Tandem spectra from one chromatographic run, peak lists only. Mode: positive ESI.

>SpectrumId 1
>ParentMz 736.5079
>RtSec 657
#m/e;norm. int. [%]
137.1338;6
210.1167;6
238.0735;8
255.0880;15
391.2569;7
412.2941;8
503.3246;7
621.3792;6
622.3724;8
623.3843;15
636.4809;8
673.4752;8
674.5070;7
675.4797;10
677.4198;6
699.4724;6
732.5250;8
733.4854;92
733.9980;9
734.5115;100
734.9833;10
736.5054;60

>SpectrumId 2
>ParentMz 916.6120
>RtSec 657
#m/e;norm. int. [%]
105.0700;8
123.0492;8
177.1161;8
241.0978;7
257.1544;9
259.1667;7
282.1163;7
314.1889;7
317.1877;7
335.2133;9
354.2720;7
370.2456;7
380.1918;11
475.2718;7
490.3264;9
566.3496;8
697.7110;7
856.6059;7
912.5933;9
912.6295;13
914.5878;25
916.6077;100

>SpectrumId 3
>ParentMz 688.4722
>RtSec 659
#m/e;norm. int. [%]
140.0683;6
147.0755;7
175.1401;6
177.1161;7
226.9522;13
227.9595;7
313.1710;10
313.1949;7
342.9149;6
418.2589;16
419.2532;6
458.7542;6
464.2251;16
533.6393;6
553.3876;9
576.3492;27
577.3549;11
578.3581;8
685.3711;6
685.4330;14
686.4374;10
688.4716;100

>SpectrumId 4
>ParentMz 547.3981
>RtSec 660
#m/e;norm. int. [%]
123.1003;21
187.1278;23
241.1448;21
244.0647;18
284.2648;21
286.1785;21
298.3410;22
323.1430;25
391.1473;19
414.9145;20
435.2746;35
438.6870;19
441.8112;19
464.9760;19
478.4378;22
499.4259;20
527.4183;21
532.6449;21
538.6444;19
545.3210;18
545.3743;21
547.3961;100

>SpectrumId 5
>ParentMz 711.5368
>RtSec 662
#m/e;norm. int. [%]
196.1426;14
237.0732;21
237.0964;14
239.0909;31
278.1453;14
290.1420;20
318.1328;19
336.1979;14
367.1626;17
368.1956;14
424.2728;24
429.2865;19
480.3314;15
529.5710;14
596.3972;15
647.4433;18
656.5109;14
669.3941;16
671.3654;14
708.5326;23
709.5336;15
711.5363;100

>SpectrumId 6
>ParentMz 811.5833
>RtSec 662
#m/e;norm. int. [%]
87.0428;18
88.1125;14
136.8920;14
158.1000;16
249.1156;14
293.1744;17
320.1537;20
324.1660;15
334.1700;19
338.1586;18
378.1622;15
430.3741;14
431.3040;14
463.2981;15
477.3168;14
493.2398;14
735.4880;19
744.5750;17
754.5341;17
756.5379;17
809.5767;17
811.5775;100

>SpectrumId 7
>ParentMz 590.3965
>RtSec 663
#m/e;norm. int. [%]
158.1046;11
167.1464;11
169.0356;11
186.1199;11
208.2133;12
242.8761;12
255.1153;12
291.2140;11
365.4001;11
438.2740;14
447.2884;11
452.2886;12
487.3001;11
524.3629;11
557.3455;12
587.5432;100
587.8441;14
587.9260;15
588.3814;11
588.4988;13
588.5456;29
590.3925;30

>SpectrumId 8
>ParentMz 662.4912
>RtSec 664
#m/e;norm. int. [%]
104.9988;7
124.0501;9
184.9744;7
249.1872;12
255.2327;7
291.1970;10
293.1768;7
295.1869;12
334.2062;8
420.3152;7
421.2847;7
444.2370;7
476.3128;8
505.3465;7
550.3658;18
552.4612;7
601.4350;9
602.4407;7
659.4574;11
659.5878;12
660.4813;9
662.4915;100

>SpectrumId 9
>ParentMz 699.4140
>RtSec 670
#m/e;norm. int. [%]
87.0427;7
112.0497;8
115.1089;8
121.1057;8
129.9103;9
173.1548;7
186.1292;8
200.9633;9
220.8669;8
355.3142;7
359.1617;7
361.0743;9
389.2782;8
447.2896;8
495.3695;9
563.4269;9
589.3820;8
642.2055;7
645.3669;12
646.3601;9
696.4897;8
699.4180;100

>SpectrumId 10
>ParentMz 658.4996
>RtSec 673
#m/e;norm. int. [%]
153.0901;13
197.0799;15
208.1339;11
225.0791;12
234.1177;10
234.1451;13
277.1832;12
284.2944;10
295.1872;24
305.2646;9
306.2401;12
332.3988;10
334.2325;12
393.2763;10
465.2665;9
477.3170;100
478.3248;19
489.3207;16
549.3430;29
656.4850;19
656.5431;12
658.4982;60

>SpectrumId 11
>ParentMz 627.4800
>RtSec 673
#m/e;norm. int. [%]
123.0792;20
139.0754;16
162.1343;13
172.9765;14
177.0913;15
179.1087;15
193.0560;16
194.1233;12
195.0658;31
211.0583;34
213.0754;100
231.0828;24
263.1537;12
337.2367;26
369.1947;12
485.3535;13
595.5762;16
617.8251;14
624.3499;14
625.4377;24
625.6221;14
625.8757;14

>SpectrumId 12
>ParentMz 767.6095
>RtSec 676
#m/e;norm. int. [%]
210.0787;15
225.0708;18
269.1020;21
306.1346;26
308.1490;100
308.1931;18
309.1414;16
323.2812;18
380.1217;17
391.2775;17
423.2309;17
438.2816;17
624.4680;18
666.5347;18
740.5073;18
763.5304;26
764.3359;17
764.5284;22
764.5833;19
765.2266;18
765.5319;24
767.6056;35

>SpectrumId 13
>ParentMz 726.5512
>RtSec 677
#m/e;norm. int. [%]
181.0479;18
208.1339;26
250.1414;100
251.0892;15
251.1482;30
251.1754;14
267.1550;14
269.0999;19
293.1691;67
294.1337;82
295.1386;16
308.1526;14
424.2602;17
442.2810;14
477.3143;20
513.3613;14
554.4085;14
610.4103;15
666.5190;20
667.5298;14
685.4385;20
686.4507;13

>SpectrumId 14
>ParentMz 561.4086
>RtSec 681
#m/e;norm. int. [%]
87.0462;12
135.0024;10
140.0424;10
141.0487;11
193.0526;12
226.1139;10
281.2971;11
284.3242;13
295.0153;11
337.1667;17
357.1814;12
429.0996;11
449.2842;52
451.3023;14
462.2393;10
515.3253;18
515.4734;10
553.0261;10
558.4952;11
559.3746;35
559.5115;41
561.4052;100

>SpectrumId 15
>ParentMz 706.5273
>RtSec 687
#m/e;norm. int. [%]
99.0820;15
162.0516;11
233.1738;13
307.1411;12
314.7195;12
342.2031;13
343.7862;21
363.9973;11
418.2590;14
435.2723;13
437.2446;11
439.2005;14
482.2752;16
510.3320;16
510.8292;12
550.4131;32
551.4241;11
594.4000;42
595.3965;19
690.3307;13
704.5050;12
706.5245;100

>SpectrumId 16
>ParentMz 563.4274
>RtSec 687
#m/e;norm. int. [%]
107.9658;8
180.1054;6
226.9536;9
229.0239;7
282.2755;10
327.3378;6
343.1294;6
353.2269;7
369.2871;6
398.9625;7
449.2896;8
451.3029;24
453.3070;6
493.3860;8
515.3127;8
521.5906;7
524.2045;6
560.5189;8
561.2412;8
561.3237;19
561.4014;29
563.4293;100

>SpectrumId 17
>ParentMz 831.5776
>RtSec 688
#m/e;norm. int. [%]
175.0327;22
295.1148;27
297.1287;16
334.1668;45
372.2460;14
467.2198;16
561.1497;15
589.3257;15
638.9496;15
661.4720;17
662.4739;14
717.4578;18
744.5302;14
768.5361;27
770.5374;14
771.5569;15
775.5645;14
797.5298;15
828.5540;31
829.5822;96
829.6600;23
831.5841;100

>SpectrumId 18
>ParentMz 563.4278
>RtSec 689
#m/e;norm. int. [%]
181.9539;6
187.1171;6
195.1056;6
225.0464;5
226.9501;7
240.1644;6
282.2803;10
311.3179;9
315.2023;7
338.1583;6
371.1541;8
445.2320;6
449.2870;8
451.3049;22
452.3114;9
473.2605;6
560.5204;9
561.3268;27
561.4074;15
561.4439;17
561.5169;8
563.4305;100

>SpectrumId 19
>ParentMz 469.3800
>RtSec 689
#m/e;norm. int. [%]
116.0514;42
120.9964;40
135.0030;62
161.0154;38
162.0488;34
198.9642;61
237.1394;39
241.0432;48
242.9555;42
264.1196;32
296.3257;31
337.1063;40
354.3295;38
400.2784;40
401.1499;32
403.4506;32
431.3899;41
466.5252;47
467.3800;42
467.4703;36
467.5348;35
469.3851;100

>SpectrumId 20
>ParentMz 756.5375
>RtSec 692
#m/e;norm. int. [%]
118.0905;11
158.0000;8
178.1288;7
231.2194;9
256.1361;9
264.1213;25
282.1358;9
284.1175;7
320.1491;36
321.1548;14
532.3561;8
584.3960;13
585.4140;7
641.4512;7
644.4230;10
685.0377;7
696.5182;11
717.4330;7
752.5706;7
753.5669;26
754.5737;28
756.5383;100

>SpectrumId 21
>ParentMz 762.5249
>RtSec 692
#m/e;norm. int. [%]
122.0966;33
130.1590;36
137.1084;31
154.1901;28
200.1217;29
206.1478;31
229.1450;28
258.1572;34
282.1312;36
320.1561;29
457.2880;29
546.3705;28
561.3949;33
583.8950;31
650.4686;30
706.1031;34
721.5267;29
758.5555;61
759.5733;50
759.6637;29
760.5432;29
762.5292;100

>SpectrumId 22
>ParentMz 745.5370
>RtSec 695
#m/e;norm. int. [%]
228.0839;19
264.1577;17
306.2052;10
307.1929;15
308.1492;10
309.1574;11
312.2183;10
319.2563;11
340.2105;10
487.3030;13
554.4088;20
576.3799;19
666.5313;51
667.5342;14
688.5123;100
689.5171;19
702.3973;22
703.4064;9
742.5174;49
743.4486;16
743.5217;25
745.5427;24

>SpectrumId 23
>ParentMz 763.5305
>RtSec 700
#m/e;norm. int. [%]
87.0455;21
117.0921;9
159.1538;8
186.1363;8
194.1872;9
197.1124;8
203.0680;9
265.1068;16
278.1573;8
302.7035;9
354.2277;13
649.3871;13
651.3988;13
682.9778;8
702.5213;9
724.4174;9
745.7115;8
759.5659;12
761.5189;42
761.5714;11
762.0150;12
763.5269;100

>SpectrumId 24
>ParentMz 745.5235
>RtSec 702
#m/e;norm. int. [%]
84.0457;31
232.1782;18
235.1309;22
249.0680;25
251.0988;30
254.1495;20
264.1570;45
306.2032;18
372.2531;26
378.2838;25
452.2465;19
478.6892;28
579.2150;20
657.3044;19
666.5348;33
688.5076;41
741.6059;19
742.5363;31
743.5196;40
743.5276;23
743.6287;24
745.5190;100

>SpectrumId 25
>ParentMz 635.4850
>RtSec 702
#m/e;norm. int. [%]
89.1059;11
161.1361;12
162.1293;10
165.0865;10
192.1385;12
254.2623;12
278.1473;14
282.1400;14
293.8389;17
352.2437;10
353.2331;10
367.3599;11
466.4167;10
521.3902;15
533.3003;11
632.3831;12
633.3282;14
633.3732;11
633.4836;12
633.8586;13
633.8987;13
635.4807;100

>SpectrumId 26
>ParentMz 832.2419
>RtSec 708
#m/e;norm. int. [%]
149.0461;25
150.0417;12
222.0827;18
225.0436;19
239.0976;32
281.0446;15
292.0395;16
296.1133;13
299.0604;19
345.0101;16
355.0682;100
356.0751;12
359.0372;11
391.1276;12
400.9903;13
416.0450;13
429.0970;14
430.0891;21
431.0878;12
503.1141;13
611.9014;13
830.5729;15

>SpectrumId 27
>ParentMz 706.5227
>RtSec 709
#m/e;norm. int. [%]
122.0943;12
147.0518;9
184.1025;10
202.1231;10
266.1715;11
316.2263;13
351.3977;10
391.1944;11
474.3118;10
475.3381;11
493.3315;12
520.3613;10
530.3777;11
531.3839;10
551.4581;10
594.4052;30
604.4543;10
605.4420;10
632.4539;9
650.4510;10
704.4493;10
706.5220;100

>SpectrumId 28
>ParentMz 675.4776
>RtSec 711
#m/e;norm. int. [%]
118.0837;31
137.1291;27
177.0847;28
193.1205;24
205.1411;24
239.0891;40
265.1714;25
337.2364;26
338.2525;24
435.3534;35
474.3107;25
497.3748;43
498.3772;25
499.9806;28
530.3781;32
551.5414;34
563.3610;34
586.4366;64
615.4561;25
644.7255;38
672.5112;30
675.4807;100

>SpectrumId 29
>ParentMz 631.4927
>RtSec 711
#m/e;norm. int. [%]
85.1004;14
95.1013;13
130.0549;10
233.1785;12
266.1996;11
282.1630;11
316.9469;10
342.2305;14
343.2315;11
345.3525;12
411.2445;12
418.2520;20
419.2557;10
430.2823;13
474.3088;90
475.3175;36
477.4541;15
530.3743;66
531.3809;28
586.4400;100
587.4429;25
588.4268;10

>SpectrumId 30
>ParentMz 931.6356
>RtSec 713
#m/e;norm. int. [%]
88.1121;17
115.0743;19
116.0873;14
117.0899;36
175.1374;18
186.1251;16
200.1180;16
229.1496;15
244.1694;18
331.2216;15
360.2462;22
364.9324;14
378.2484;15
604.4183;14
727.2277;15
863.6817;15
872.6376;14
928.6626;18
929.1720;16
929.2205;23
929.6459;100
931.6403;44

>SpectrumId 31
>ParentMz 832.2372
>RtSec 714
#m/e;norm. int. [%]
149.0449;12
171.1019;12
221.0840;23
235.1593;15
239.0941;33
268.9742;13
281.0529;25
282.0479;21
285.0066;19
299.0636;23
300.0636;19
301.0559;26
341.0075;12
355.0697;100
356.0692;39
359.0330;23
415.0408;31
418.9988;15
429.0794;16
430.0815;16
503.1078;13
505.0900;18

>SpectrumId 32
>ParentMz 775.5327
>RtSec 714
#m/e;norm. int. [%]
97.1146;14
130.1594;17
157.1014;17
190.1171;13
213.1474;13
221.0793;13
293.1783;16
337.1675;13
342.1722;18
358.2047;13
376.1718;14
447.2340;14
454.2823;13
551.2941;15
639.4867;18
712.5824;14
725.4395;14
729.2353;13
735.5836;13
771.4875;19
772.5657;15
775.5305;100

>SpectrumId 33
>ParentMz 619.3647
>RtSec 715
#m/e;norm. int. [%]
119.0838;12
122.0240;14
143.1152;14
162.0585;12
175.1377;12
194.1206;15
215.1343;13
231.0921;16
234.1908;15
313.2000;12
348.0774;14
401.1290;13
495.3242;12
583.3801;14
583.8748;14
594.9024;17
599.3959;13
603.4033;13
617.3834;18
617.4468;15
617.5093;20
619.3662;100

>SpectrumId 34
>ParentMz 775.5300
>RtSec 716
#m/e;norm. int. [%]
219.0680;16
221.0771;21
249.0680;16
256.0911;16
261.1743;14
265.0755;15
269.1339;13
300.1976;14
339.1525;14
341.1617;13
391.2583;13
407.2397;14
429.2774;18
438.8029;14
564.8753;17
573.4356;14
652.4262;14
745.6406;13
771.5379;14
772.5963;15
773.5687;17
775.5311;100

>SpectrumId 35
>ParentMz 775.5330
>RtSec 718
#m/e;norm. int. [%]
130.1602;18
133.1084;13
175.1376;15
265.0687;30
267.2684;15
285.1065;14
297.1313;16
376.1716;14
391.3391;13
409.2673;22
437.7415;17
591.3727;17
592.3980;15
603.4030;15
641.7053;13
663.4856;15
664.4477;13
771.5327;13
772.4887;13
772.5678;28
773.5591;19
775.5370;100

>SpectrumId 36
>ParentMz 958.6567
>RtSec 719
#m/e;norm. int. [%]
87.0463;18
175.1350;19
206.1359;15
233.1727;18
255.2169;14
258.1566;18
391.2841;11
392.2835;13
404.1645;15
409.1635;13
456.8279;13
510.9751;13
683.7932;12
688.6414;12
745.4938;19
842.5594;13
874.4601;14
896.6080;13
898.7224;15
953.6744;14
956.6522;26
958.6531;100

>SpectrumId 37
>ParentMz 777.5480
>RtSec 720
#m/e;norm. int. [%]
159.1413;6
161.0605;7
175.0695;6
195.0997;6
216.0802;7
221.0903;6
265.0700;12
285.0933;9
293.6995;6
311.1036;6
335.2234;9
391.2697;7
419.2257;7
521.3924;7
625.2800;6
663.4103;15
670.0828;7
715.5124;10
716.5098;8
775.5300;86
775.6272;8
777.5493;100

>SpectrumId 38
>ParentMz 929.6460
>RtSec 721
#m/e;norm. int. [%]
51.9257;14
117.0906;24
186.1229;17
200.1145;15
203.1252;15
215.1449;15
215.1753;15
226.9407;12
234.1728;12
244.1608;14
264.1385;12
273.1793;15
302.2162;13
341.1914;14
360.7529;18
376.3160;17
389.2425;13
504.3110;12
590.1752;12
926.6886;18
927.8358;17
929.6456;100

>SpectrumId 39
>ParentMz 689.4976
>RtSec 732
#m/e;norm. int. [%]
107.9712;17
190.9677;11
193.0421;12
216.9161;10
252.8344;12
255.1185;11
258.0289;11
318.0702;11
407.2317;11
420.2801;11
468.2215;12
497.2716;11
551.3920;11
577.3670;23
578.3777;14
579.3853;10
629.4669;10
665.5663;18
686.4349;20
686.5158;14
687.4589;30
689.4930;100

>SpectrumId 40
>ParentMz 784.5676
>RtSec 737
#m/e;norm. int. [%]
124.0880;17
157.1264;13
176.1152;16
203.1247;15
215.1665;13
243.9464;15
262.1713;16
270.0873;14
279.0932;14
292.2159;14
313.1369;14
315.2087;21
336.1421;21
410.2246;15
421.2612;18
429.1747;17
553.2612;14
560.3726;19
649.3883;15
661.4396;15
745.7498;15
784.5704;100

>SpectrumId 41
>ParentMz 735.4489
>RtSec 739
#m/e;norm. int. [%]
132.9868;17
211.0943;14
226.9546;22
227.9508;15
235.9494;14
258.9557;13
259.1509;12
263.1634;15
322.2853;15
324.8922;16
339.0206;13
383.0154;13
460.3102;13
477.2549;12
480.9622;12
481.3067;13
558.4067;17
671.7193;14
672.9667;15
710.9910;13
733.5533;19
735.4484;100

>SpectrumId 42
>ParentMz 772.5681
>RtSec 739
#m/e;norm. int. [%]
47.9645;16
123.1242;17
193.0832;17
197.0619;17
207.1331;24
221.0788;18
224.1430;16
267.0898;27
283.0923;17
350.2167;17
351.2108;18
369.2100;19
380.7427;21
391.2865;69
392.2882;36
396.2677;25
409.2197;19
424.2546;27
443.2864;19
480.3301;21
554.4131;19
772.5677;100

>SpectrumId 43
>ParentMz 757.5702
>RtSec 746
#m/e;norm. int. [%]
117.0888;6
118.0839;7
137.1152;7
158.0924;7
206.1449;8
216.9232;8
246.1593;6
260.9499;6
377.2682;6
460.9212;7
543.3701;7
641.3843;6
645.4465;9
654.6021;7
691.5100;15
692.5190;10
693.2988;8
694.5190;10
733.4998;7
754.5820;7
754.7130;6
757.5667;100

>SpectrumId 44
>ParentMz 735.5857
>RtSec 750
#m/e;norm. int. [%]
245.9405;21
280.1323;37
280.2731;20
295.2172;20
329.0357;38
360.9904;19
363.2544;31
391.2594;100
391.3014;21
392.2512;20
405.2523;20
409.2653;41
452.2675;22
492.2892;20
518.3577;20
521.3947;53
613.5043;20
626.3982;20
651.5343;27
652.5374;24
733.5403;32
735.5770;62

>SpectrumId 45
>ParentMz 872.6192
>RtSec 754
#m/e;norm. int. [%]
56.0795;15
175.1388;20
200.1686;15
297.1360;16
313.9879;19
316.1439;13
324.1075;13
404.2957;13
420.2020;13
456.9717;14
464.8886;14
526.2712;14
669.9368;13
701.8756;14
731.5253;14
794.6072;15
810.5796;13
811.5921;13
868.6399;21
869.6788;19
870.6208;46
872.6230;100

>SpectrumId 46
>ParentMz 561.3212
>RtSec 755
#m/e;norm. int. [%]
107.9690;15
149.0737;15
205.1153;16
226.9523;14
242.2877;17
256.7848;15
282.2800;14
292.0965;15
299.1545;17
309.1249;16
310.3093;14
324.1578;16
327.3259;13
378.3607;13
399.1403;14
419.3144;13
507.8474;18
515.3262;19
558.4992;14
559.3810;66
559.5139;65
561.3232;100

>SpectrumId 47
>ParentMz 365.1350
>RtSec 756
#m/e;norm. int. [%]
81.0672;100
90.9790;77
114.0148;81
126.9743;99
175.1480;78
185.8947;43
189.0575;71
226.9492;46
256.2976;61
259.1059;51
266.3071;48
286.8069;67
295.9620;48
324.3189;80
325.3794;93
338.3398;77
349.3279;64
363.1878;80

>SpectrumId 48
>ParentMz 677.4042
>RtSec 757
#m/e;norm. int. [%]
88.1101;18
97.0790;18
137.0844;16
145.8651;19
147.0825;16
162.0731;19
173.0937;23
183.0647;18
216.0997;16
230.0619;17
268.9570;16
277.0434;17
329.1079;16
330.2701;16
381.2422;18
386.0392;20
581.4974;19
599.2040;18
632.4109;17
675.4257;16
675.5460;25
677.4006;100

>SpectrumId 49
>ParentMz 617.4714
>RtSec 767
#m/e;norm. int. [%]
64.0625;24
87.0444;26
174.0450;27
191.1078;25
193.1110;23
200.0621;23
213.0081;25
217.0483;27
269.1340;29
276.8558;22
359.0653;25
360.3600;26
413.2027;24
483.1840;30
506.3677;27
515.3209;24
580.3499;22
582.8808;24
615.1501;28
615.4657;58
615.5814;42
617.4717;100

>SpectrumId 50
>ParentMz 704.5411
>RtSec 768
#m/e;norm. int. [%]
190.1209;21
191.1213;13
245.1156;26
263.1234;16
286.1440;52
287.1385;24
304.1555;51
305.1589;12
322.1655;100
350.1566;64
351.1609;19
434.2887;40
435.2931;27
462.2829;57
463.2859;17
533.3756;14
546.4225;15
547.4119;15
574.3988;14
591.3794;14
592.4133;20
704.5317;57

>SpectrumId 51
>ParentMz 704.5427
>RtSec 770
#m/e;norm. int. [%]
190.1236;47
244.1353;16
245.1141;28
246.1225;23
263.1283;16
276.1584;20
286.1434;56
304.1520;66
305.1576;14
322.1638;70
323.1671;20
350.1568;89
388.2838;17
434.2877;91
435.2939;27
462.2809;82
463.2884;19
546.4053;20
547.4188;27
592.4132;23
593.4137;14
704.5374;100

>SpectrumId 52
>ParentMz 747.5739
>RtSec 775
#m/e;norm. int. [%]
122.8863;25
131.0319;15
138.0899;13
205.2637;17
206.1419;15
233.1730;16
241.8181;17
331.1356;12
497.2821;11
503.2981;16
537.3948;28
537.4819;16
538.3967;21
545.9908;12
635.4603;13
679.3774;13
704.9829;12
726.1202;14
726.1577;15
744.5381;30
745.5552;32
747.5688;100

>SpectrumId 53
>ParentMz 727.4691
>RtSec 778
#m/e;norm. int. [%]
86.0994;6
88.0471;5
89.0629;5
131.1666;5
205.1073;5
235.2114;7
241.0707;5
244.1640;6
347.2995;5
351.7258;6
445.2858;6
445.3574;6
537.3994;6
589.4465;6
656.9793;6
685.4370;100
686.4399;49
686.5195;9
687.4388;24
724.2471;5
725.1729;6
727.4615;27

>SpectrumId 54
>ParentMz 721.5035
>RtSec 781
#m/e;norm. int. [%]
131.0728;12
175.1339;7
193.1443;8
217.9427;7
244.1608;8
247.8274;8
261.1745;8
390.8362;8
409.2719;8
466.3012;8
476.3743;7
537.3898;15
551.3298;15
552.3337;12
597.3784;9
607.3990;13
608.3893;13
663.4506;20
685.4351;100
686.4403;11
718.5529;18
719.5506;18

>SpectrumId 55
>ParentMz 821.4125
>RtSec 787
#m/e;norm. int. [%]
63.8990;4
155.1201;4
155.1523;5
156.0624;5
156.0822;5
156.1374;7
157.1468;5
158.1329;5
159.0993;4
176.0606;5
186.1236;5
273.1846;5
424.1710;4
524.4157;4
551.3247;5
598.6252;5
654.4108;5
685.4398;100
686.4412;55
687.4543;14
703.4225;5
792.0292;5

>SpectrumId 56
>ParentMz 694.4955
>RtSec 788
#m/e;norm. int. [%]
216.9232;18
216.9457;15
226.9519;23
241.1077;16
243.9373;13
350.2696;15
362.1969;14
362.6927;16
371.2074;13
420.8760;13
440.2039;33
495.2612;40
551.3276;28
552.3316;54
553.3738;14
591.1273;19
607.3913;100
608.3977;51
663.4502;67
664.4657;27
691.4584;17
692.4645;25

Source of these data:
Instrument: maXis
Study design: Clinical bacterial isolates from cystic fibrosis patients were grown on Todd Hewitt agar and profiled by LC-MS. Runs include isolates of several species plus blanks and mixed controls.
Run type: blank
Title: CF Strains Todd Hewitt Agar
